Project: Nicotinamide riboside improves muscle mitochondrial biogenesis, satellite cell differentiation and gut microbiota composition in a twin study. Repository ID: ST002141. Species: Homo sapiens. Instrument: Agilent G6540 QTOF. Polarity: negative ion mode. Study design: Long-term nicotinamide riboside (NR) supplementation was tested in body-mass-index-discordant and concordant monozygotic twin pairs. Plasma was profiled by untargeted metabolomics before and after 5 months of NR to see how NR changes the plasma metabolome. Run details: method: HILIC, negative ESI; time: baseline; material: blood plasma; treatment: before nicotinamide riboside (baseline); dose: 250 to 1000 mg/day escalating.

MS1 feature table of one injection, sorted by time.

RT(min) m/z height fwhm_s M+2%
0.39 697.015 8.4e2 4 -
0.39 284.995 8.3e2 4 -
0.39 684.994 7.6e2 6 -
0.42 767.005 1.1e3 46 -
0.42 831.001 9.9e2 34 -
0.43 462.996 1.1e3 21 -
0.43 885.009 8.1e2 22 -
0.44 777.008 1.1e3 23 -
0.44 798.999 1.0e3 6 -
0.44 822.999 9.8e2 10 -
0.44 931.011 8.9e2 28 -
0.44 633.011 8.8e2 3 -
0.44 921.010 8.5e2 39 -
0.45 691.002 1.2e3 26 -
0.45 713.003 1.1e3 18 -
0.45 693.002 1.1e3 32 -
0.45 762.999 1.1e3 5 -
0.45 775.006 1.1e3 42 -
0.45 773.002 1.1e3 11 -
0.45 723.004 1.0e3 23 -
0.45 825.007 1.0e3 59 -
0.45 815.011 9.8e2 10 -
0.45 248.997 9.5e2 9 -
0.45 903.006 9.5e2 12 -
0.45 835.006 9.4e2 29 -
0.45 851.010 9.3e2 14 -
0.45 1029.017 8.6e2 12 -
0.45 913.009 8.6e2 31 -
0.45 933.010 8.2e2 37 -
0.46 793.007 1.2e3 14 -
0.46 755.007 1.1e3 24 -
0.46 703.003 1.1e3 17 -
0.46 657.002 1.1e3 24 -
0.46 672.999 1.1e3 37 -
0.46 747.001 1.0e3 43 -
0.46 925.010 1.0e3 5 -
0.46 771.005 1.0e3 10 -
0.46 895.004 1.0e3 15 -
0.46 857.005 9.9e2 10 -
0.46 236.996 9.9e2 5 -
0.46 168.991 9.8e2 9 -
0.46 969.010 9.8e2 24 -
0.46 847.009 9.3e2 9 -
0.46 989.008 8.7e2 26 -
0.46 907.005 8.5e2 6 -
0.46 999.009 8.1e2 23 -
0.46 973.016 8.1e2 4 -
0.46 965.014 8.0e2 20 -
0.47 801.006 1.2e3 17 -
0.47 811.005 1.1e3 12 -
0.47 901.005 1.1e3 18 -
0.47 751.004 1.1e3 15 -
0.47 671.003 1.1e3 31 -
0.47 717.007 1.1e3 16 -
0.47 813.005 1.1e3 3 -
0.47 708.997 1.0e3 16 -
0.47 821.014 1.0e3 4 -
0.47 270.992 9.9e2 7 -
0.47 839.007 9.8e2 30 -
0.47 841.004 9.7e2 13 -
0.47 725.003 9.6e2 19 -
0.47 915.009 9.5e2 13 -
0.47 871.011 9.3e2 17 -
0.47 833.001 9.0e2 12 -
0.47 883.006 9.0e2 27 -
0.47 320.993 8.8e2 9 -
0.47 919.008 8.2e2 9 -
0.47 208.985 8.2e2 4 -
0.47 995.006 7.8e2 3 -
0.48 609.000 1.2e3 11 -
0.48 787.010 1.2e3 10 -
0.48 733.004 1.1e3 25 -
0.48 849.006 1.1e3 11 -
0.48 576.998 1.1e3 21 -
0.48 809.007 1.1e3 21 -
0.48 647.002 1.1e3 42 -
0.48 212.995 1.1e3 9 -
0.48 763.011 1.0e3 13 -
0.48 875.005 1.0e3 26 -
0.48 877.004 9.9e2 4 -
0.48 803.007 9.7e2 18 -
0.48 823.015 9.5e2 6 -
0.48 963.010 9.3e2 9 -
0.48 943.010 8.1e2 18 -
0.48 1013.013 7.8e2 5 -
0.49 735.005 1.1e3 9 -
0.49 342.989 1.1e3 22 -
0.49 731.003 1.1e3 6 -
0.49 867.006 1.1e3 38 -
0.49 869.010 1.1e3 23 -
0.49 853.008 1.0e3 37 -
0.49 282.985 1.0e3 4 -
0.49 891.007 9.6e2 29 -
0.49 783.007 9.4e2 23 -
0.49 905.005 8.4e2 4 -
0.50 799.009 9.3e2 17 -
0.50 951.005 8.9e2 37 -
0.51 274.992 1.1e3 4 -
0.51 889.008 9.2e2 31 -
0.51 865.006 8.8e2 17 -
0.52 278.990 9.9e2 23 -
0.52 444.995 9.8e2 4 -
0.52 304.996 9.1e2 4 -
0.52 857.018 8.7e2 7 -
0.52 817.004 8.5e2 14 -
0.52 909.011 8.4e2 11 -
0.52 506.991 7.9e2 5 -
0.53 632.993 1.0e3 9 -
0.53 855.006 8.4e2 42 -
0.54 651.005 1.1e3 15 -
0.54 328.995 8.4e2 6 -
0.55 256.987 1.2e3 18 -
0.55 405.004 9.6e2 5 -
0.55 811.012 8.4e2 10 -
0.55 847.004 8.2e2 33 -
0.56 498.996 1.1e3 8 -
0.56 735.002 9.9e2 22 -
0.57 283.001 8.8e2 8 -
0.57 925.013 8.3e2 9 -
0.57 363.002 7.7e2 3 -
0.58 57.976 1.1e3 2 -
0.58 424.998 1.1e3 7 -
0.58 905.016 8.4e2 6 -
0.60 316.988 8.2e2 8 -
0.60 702.994 7.8e2 3 -
0.61 470.992 1.0e3 4 -
0.61 656.998 9.1e2 8 -
0.61 252.989 8.6e2 13 -
0.61 845.001 7.7e2 26 -
0.62 608.994 9.4e2 3 -
0.63 346.993 9.1e2 4 -
0.64 664.999 1.1e3 15 -
0.64 813.005 9.9e2 50 -
0.64 675.006 9.1e2 4 -
0.64 833.009 8.2e2 12 -
0.64 360.990 7.6e2 3 -
0.65 545.001 1.1e3 8 -
0.65 330.995 1.1e3 11 -
0.65 626.999 1.1e3 12 -
0.65 781.002 9.8e2 22 -
0.65 737.007 9.3e2 31 -
0.65 851.003 8.8e2 12 -
0.66 372.997 1.2e3 15 -
0.66 428.995 1.1e3 13 -
0.66 242.989 1.1e3 17 -
0.66 386.993 1.1e3 10 -
0.66 316.994 1.1e3 4 -
0.66 412.995 1.0e3 7 -
0.66 460.995 1.0e3 26 -
0.66 254.991 9.8e2 7 -
0.66 743.003 9.6e2 33 -
0.66 556.994 9.6e2 9 -
0.66 919.008 8.0e2 12 -
0.66 246.998 8.0e2 5 -
0.67 729.005 1.2e3 35 -
0.67 551.004 1.1e3 6 -
0.67 320.999 1.0e3 13 -
0.67 687.005 1.0e3 22 -
0.67 238.996 8.9e2 13 -
0.67 168.989 8.7e2 9 -
0.67 283.001 8.6e2 9 -
0.67 575.006 8.6e2 10 -
0.67 863.007 8.3e2 37 -
0.67 272.996 7.8e2 23 -
0.68 659.005 1.1e3 21 -
0.68 725.010 1.1e3 7 -
0.68 722.997 1.1e3 19 -
0.68 224.996 9.7e2 15 -
0.68 763.007 9.3e2 21 -
0.68 754.996 8.9e2 12 -
0.68 811.003 7.9e2 23 -
0.69 485.003 1.2e3 7 -
0.69 470.998 1.1e3 9 -
0.69 414.996 1.1e3 10 -
0.69 777.005 1.0e3 12 -
0.69 803.005 1.0e3 9 -
0.69 362.996 9.5e2 12 -
0.69 688.997 9.3e2 11 -
0.69 310.998 8.9e2 9 -
0.69 731.003 8.9e2 57 -
0.69 796.999 8.8e2 12 -
0.69 733.019 7.7e2 7 -
0.70 366.998 1.1e3 13 -
0.70 348.998 1.0e3 8 -
0.71 380.996 1.2e3 10 -
0.71 577.001 1.0e3 15 -
0.71 597.003 1.0e3 9 -
0.71 876.998 9.4e2 15 -
0.71 364.996 8.2e2 9 -
0.71 248.995 8.1e2 10 -
0.71 646.994 8.1e2 5 -
0.71 1043.008 7.8e2 9 -
0.71 797.013 7.6e2 4 -
0.72 250.995 1.2e3 19 -
0.72 657.002 1.1e3 20 -
0.72 653.002 1.0e3 25 -
0.72 787.001 8.8e2 9 -
0.72 805.006 8.8e2 8 -
0.73 837.003 1.0e3 25 -
0.74 538.994 1.1e3 15 -
